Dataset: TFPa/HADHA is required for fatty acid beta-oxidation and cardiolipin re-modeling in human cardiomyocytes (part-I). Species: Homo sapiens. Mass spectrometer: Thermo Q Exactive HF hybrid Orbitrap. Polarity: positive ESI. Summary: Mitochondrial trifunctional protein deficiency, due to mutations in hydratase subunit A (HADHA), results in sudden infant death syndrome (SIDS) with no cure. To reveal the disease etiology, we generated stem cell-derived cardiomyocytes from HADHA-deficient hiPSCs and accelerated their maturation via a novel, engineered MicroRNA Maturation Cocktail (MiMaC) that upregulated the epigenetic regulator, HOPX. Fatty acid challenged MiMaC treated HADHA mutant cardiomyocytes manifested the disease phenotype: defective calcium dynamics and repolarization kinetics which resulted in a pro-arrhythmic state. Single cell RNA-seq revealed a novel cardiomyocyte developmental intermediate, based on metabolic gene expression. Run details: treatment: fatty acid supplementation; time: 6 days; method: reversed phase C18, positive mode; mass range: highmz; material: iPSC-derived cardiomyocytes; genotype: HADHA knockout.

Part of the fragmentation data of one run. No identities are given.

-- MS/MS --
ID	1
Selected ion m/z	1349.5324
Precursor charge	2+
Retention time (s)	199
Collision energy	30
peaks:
907.3490 = 100
908.3521 = 46
909.3550 = 5

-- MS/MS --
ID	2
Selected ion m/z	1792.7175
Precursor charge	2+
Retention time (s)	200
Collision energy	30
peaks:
907.3490 = 100
908.3519 = 56
909.3550 = 8

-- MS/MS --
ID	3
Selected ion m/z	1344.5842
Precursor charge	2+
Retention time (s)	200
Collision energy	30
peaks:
91.0541 = 20
119.0854 = 60
571.1638 = 9
649.2107 = 15
689.2419 = 20
767.2883 = 26
768.2915 = 8
807.3198 = 19
885.3666 = 100
886.3697 = 39

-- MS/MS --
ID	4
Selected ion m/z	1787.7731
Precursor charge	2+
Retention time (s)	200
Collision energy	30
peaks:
91.0541 = 25
119.0853 = 66
571.1637 = 9
649.2104 = 16
689.2415 = 21
767.2880 = 25
768.2911 = 11
807.3195 = 18
885.3662 = 100
886.3693 = 60

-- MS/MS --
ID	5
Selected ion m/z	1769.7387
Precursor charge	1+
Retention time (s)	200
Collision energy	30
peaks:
91.0542 = 42
119.0855 = 100
649.2109 = 20
689.2424 = 24
690.2454 = 14
767.2889 = 21
768.2914 = 16
807.3206 = 18
885.3671 = 57
886.3705 = 58

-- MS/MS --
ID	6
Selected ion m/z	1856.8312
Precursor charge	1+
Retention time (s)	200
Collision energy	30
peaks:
88.1121 = 100
89.1152 = 5

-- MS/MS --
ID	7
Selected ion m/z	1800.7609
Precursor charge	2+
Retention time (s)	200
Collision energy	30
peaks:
91.0543 = 16
119.0855 = 46
649.2116 = 14
689.2422 = 19
767.2891 = 24
768.2918 = 10
807.3209 = 19
885.3673 = 100
886.3708 = 53
930.4252 = 9

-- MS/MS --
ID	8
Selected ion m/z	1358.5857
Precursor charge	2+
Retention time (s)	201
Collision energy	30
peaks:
91.0543 = 14
119.0856 = 46
571.1637 = 7
649.2104 = 12
689.2428 = 16
767.2888 = 21
768.2892 = 7
807.3212 = 18
885.3676 = 100
886.3709 = 42

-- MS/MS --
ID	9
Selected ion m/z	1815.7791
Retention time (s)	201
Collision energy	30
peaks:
91.0543 = 36
119.0856 = 91
649.2128 = 16
689.2433 = 22
767.2910 = 23
768.2912 = 16
807.3207 = 20
808.3234 = 14
885.3669 = 100
886.3710 = 84

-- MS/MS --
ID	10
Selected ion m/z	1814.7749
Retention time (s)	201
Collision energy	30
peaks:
91.0542 = 21
119.0855 = 58
377.0547 = 6
571.1651 = 8
649.2112 = 13
689.2419 = 20
767.2895 = 23
807.3214 = 21
885.3672 = 100
930.4244 = 6

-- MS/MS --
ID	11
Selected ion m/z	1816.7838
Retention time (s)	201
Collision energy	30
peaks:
91.0542 = 38
119.0855 = 86
120.0890 = 16
689.2399 = 15
767.2872 = 19
768.2957 = 19
808.3252 = 18
885.3679 = 64
886.3708 = 100
887.3726 = 47

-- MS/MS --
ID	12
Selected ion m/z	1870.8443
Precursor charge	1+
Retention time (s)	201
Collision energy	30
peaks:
102.1279 = 100
103.1315 = 6
304.2018 = 4

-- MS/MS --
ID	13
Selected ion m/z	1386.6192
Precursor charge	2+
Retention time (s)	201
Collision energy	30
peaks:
85.1010 = 12
91.0544 = 17
102.1278 = 97
119.0856 = 47
304.2231 = 14
689.2416 = 15
767.2900 = 15
807.3159 = 17
885.3683 = 100
886.3713 = 35

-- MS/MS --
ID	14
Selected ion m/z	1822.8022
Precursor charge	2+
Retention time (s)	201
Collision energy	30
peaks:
88.1121 = 76
91.0543 = 14
119.0856 = 42
689.2449 = 16
767.2861 = 18
885.3679 = 85
886.3737 = 43
907.3502 = 100
908.3522 = 78
909.3545 = 36

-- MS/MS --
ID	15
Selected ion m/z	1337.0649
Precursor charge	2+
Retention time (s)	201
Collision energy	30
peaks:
91.0544 = 24
119.0856 = 69
304.1973 = 32
713.6927 = 8
767.2874 = 10
768.2911 = 12
807.3119 = 9
885.3686 = 100
886.3688 = 85
887.3711 = 10

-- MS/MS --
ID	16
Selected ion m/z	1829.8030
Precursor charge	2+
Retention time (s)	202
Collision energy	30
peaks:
91.0541 = 19
102.1278 = 93
119.0857 = 46
689.2399 = 17
767.2826 = 19
807.3159 = 19
885.3672 = 100
886.3704 = 60
907.3483 = 48
908.3528 = 25

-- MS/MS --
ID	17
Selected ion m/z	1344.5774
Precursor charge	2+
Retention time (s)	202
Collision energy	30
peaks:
91.0543 = 15
119.0856 = 45
571.1645 = 7
649.2115 = 12
689.2413 = 16
767.2887 = 23
768.2941 = 8
807.3201 = 16
885.3674 = 100
886.3710 = 41

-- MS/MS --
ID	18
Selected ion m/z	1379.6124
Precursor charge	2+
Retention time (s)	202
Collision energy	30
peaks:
88.1123 = 26
119.0855 = 17
304.2198 = 17
885.3668 = 38
886.3638 = 13
907.3506 = 100
908.3506 = 90
909.3613 = 29
966.3107 = 12
967.3036 = 15

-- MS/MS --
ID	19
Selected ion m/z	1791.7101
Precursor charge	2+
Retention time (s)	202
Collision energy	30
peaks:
907.3492 = 100
908.3524 = 59
909.3557 = 6

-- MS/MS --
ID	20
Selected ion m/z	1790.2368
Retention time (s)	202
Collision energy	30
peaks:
91.0543 = 14
119.0853 = 32
304.2213 = 9
767.2836 = 9
885.3680 = 62
886.3701 = 42
887.3735 = 15
907.3483 = 100
908.3540 = 54
909.3500 = 8

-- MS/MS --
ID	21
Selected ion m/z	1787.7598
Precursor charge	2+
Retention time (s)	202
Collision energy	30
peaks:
91.0542 = 15
119.0854 = 39
304.1962 = 25
689.2405 = 18
767.2863 = 24
768.2859 = 19
807.3198 = 9
885.3676 = 98
886.3721 = 100
907.3442 = 20

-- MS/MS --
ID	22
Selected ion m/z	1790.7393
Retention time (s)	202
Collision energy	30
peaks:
84.0211 = 19
304.2000 = 86
305.6106 = 19
345.3448 = 20
656.6381 = 21
711.0665 = 23
843.9399 = 19
886.3623 = 36
907.3344 = 100
908.3501 = 78

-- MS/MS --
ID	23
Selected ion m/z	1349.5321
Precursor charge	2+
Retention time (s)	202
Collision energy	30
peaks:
304.2040 = 8
907.3497 = 100
908.3535 = 47
909.3542 = 5

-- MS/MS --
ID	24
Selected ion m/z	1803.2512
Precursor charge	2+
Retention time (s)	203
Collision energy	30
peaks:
82.1093 = 19
114.0173 = 20
295.5717 = 20
304.1981 = 87
304.2362 = 34
710.7637 = 20
885.3452 = 19
907.3472 = 100
908.3409 = 27
1452.8666 = 23

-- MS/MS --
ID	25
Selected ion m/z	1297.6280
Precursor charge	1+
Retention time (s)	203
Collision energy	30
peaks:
292.0144 = 4
304.2136 = 22
374.4105 = 5
667.5751 = 5
710.5165 = 5
907.3488 = 100
1042.5781 = 5

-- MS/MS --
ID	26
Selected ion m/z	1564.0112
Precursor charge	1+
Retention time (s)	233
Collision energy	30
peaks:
93.5777 = 6
120.9662 = 39
140.4914 = 5
304.2213 = 26
324.5943 = 6
337.2733 = 69
457.2325 = 100
494.5688 = 6
793.4972 = 47

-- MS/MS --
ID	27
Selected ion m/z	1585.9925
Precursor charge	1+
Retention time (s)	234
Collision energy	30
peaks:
124.9373 = 9
142.9483 = 5
461.2029 = 15
479.2137 = 13
815.4804 = 100

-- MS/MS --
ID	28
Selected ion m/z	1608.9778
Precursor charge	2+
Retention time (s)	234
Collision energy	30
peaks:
124.9373 = 16
304.1859 = 7
304.2253 = 15
461.2028 = 42
462.2067 = 7
479.2162 = 36
480.2160 = 13
815.4811 = 100
816.4842 = 100
1608.9725 = 56

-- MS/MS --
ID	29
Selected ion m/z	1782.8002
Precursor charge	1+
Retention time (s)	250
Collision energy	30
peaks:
91.0544 = 28
119.0856 = 83
120.0892 = 8
226.9871 = 10
263.0829 = 8
341.1301 = 9
395.2394 = 6
751.2933 = 7
869.3733 = 100
870.3765 = 95

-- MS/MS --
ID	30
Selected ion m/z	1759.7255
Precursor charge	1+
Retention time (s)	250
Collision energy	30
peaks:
415.1434 = 5
891.3547 = 100
892.3579 = 97
